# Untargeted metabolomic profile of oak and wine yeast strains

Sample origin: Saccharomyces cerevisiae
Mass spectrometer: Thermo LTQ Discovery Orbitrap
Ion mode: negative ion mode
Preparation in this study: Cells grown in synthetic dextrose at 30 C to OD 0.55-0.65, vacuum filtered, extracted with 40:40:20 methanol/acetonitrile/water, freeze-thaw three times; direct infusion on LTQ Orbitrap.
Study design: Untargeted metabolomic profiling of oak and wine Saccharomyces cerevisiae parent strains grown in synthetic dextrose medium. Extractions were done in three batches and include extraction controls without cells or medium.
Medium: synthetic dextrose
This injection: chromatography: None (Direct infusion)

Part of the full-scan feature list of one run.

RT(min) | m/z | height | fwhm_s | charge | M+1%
0.45 | 419.557 | 3.1e4 | 3 | - | -
0.46 | 656.156 | 3.0e5 | 3 | - | -
0.46 | 163.998 | 7.4e4 | 5 | - | -
0.46 | 164.021 | 6.9e4 | 5 | - | -
0.46 | 72.902 | 6.2e4 | 5 | - | -
0.46 | 72.904 | 6.2e4 | 2 | - | -
0.46 | 72.885 | 5.6e4 | 15 | - | -
0.46 | 72.895 | 5.5e4 | 7 | - | -
0.47 | 655.998 | 3.3e5 | 6 | - | -
0.47 | 656.309 | 1.1e5 | 2 | - | -
0.47 | 72.894 | 6.5e4 | 5 | - | -
0.47 | 699.657 | 4.5e4 | 6 | - | -
0.47 | 163.927 | 1.2e5 | 6 | - | -
0.47 | 163.948 | 9.1e4 | 13 | - | -
0.47 | 785.432 | 5.7e4 | 7 | - | -
0.48 | 656.075 | 3.3e5 | 4 | - | -
0.48 | 656.253 | 2.5e5 | 2 | - | -
0.48 | 656.389 | 1.4e5 | 3 | - | -
0.48 | 163.937 | 9.7e4 | 17 | - | -
0.48 | 163.991 | 4.9e4 | 2 | - | -
0.49 | 655.856 | 3.5e5 | 4 | 3 | 61
0.49 | 164.006 | 1.0e5 | 3 | - | -
0.49 | 656.332 | 7.0e4 | 3 | - | -
0.49 | 72.892 | 6.9e4 | 4 | - | -
0.49 | 72.899 | 3.7e4 | 6 | - | -
0.49 | 337.205 | 3.6e4 | 4 | - | -
0.49 | 204.913 | 2.8e4 | 6 | - | -
0.49 | 72.918 | 2.7e4 | 4 | - | -
0.50 | 163.901 | 1.1e5 | 3 | - | -
0.50 | 72.836 | 6.5e4 | 7 | - | -
0.50 | 326.561 | 4.9e4 | 7 | - | -
0.50 | 195.600 | 3.7e4 | 3 | - | -
0.51 | 655.353 | 2.2e5 | 2 | 3 | 145
0.51 | 655.388 | 1.8e5 | 2 | - | -
0.51 | 93.035 | 3.8e4 | 3 | - | -
0.51 | 655.537 | 2.2e5 | 3 | - | -
0.51 | 104.044 | 5.0e4 | 20 | - | -
0.51 | 163.959 | 4.4e4 | 3 | - | -
0.51 | 171.139 | 3.7e4 | 8 | - | -
0.51 | 72.874 | 3.6e4 | 3 | - | -
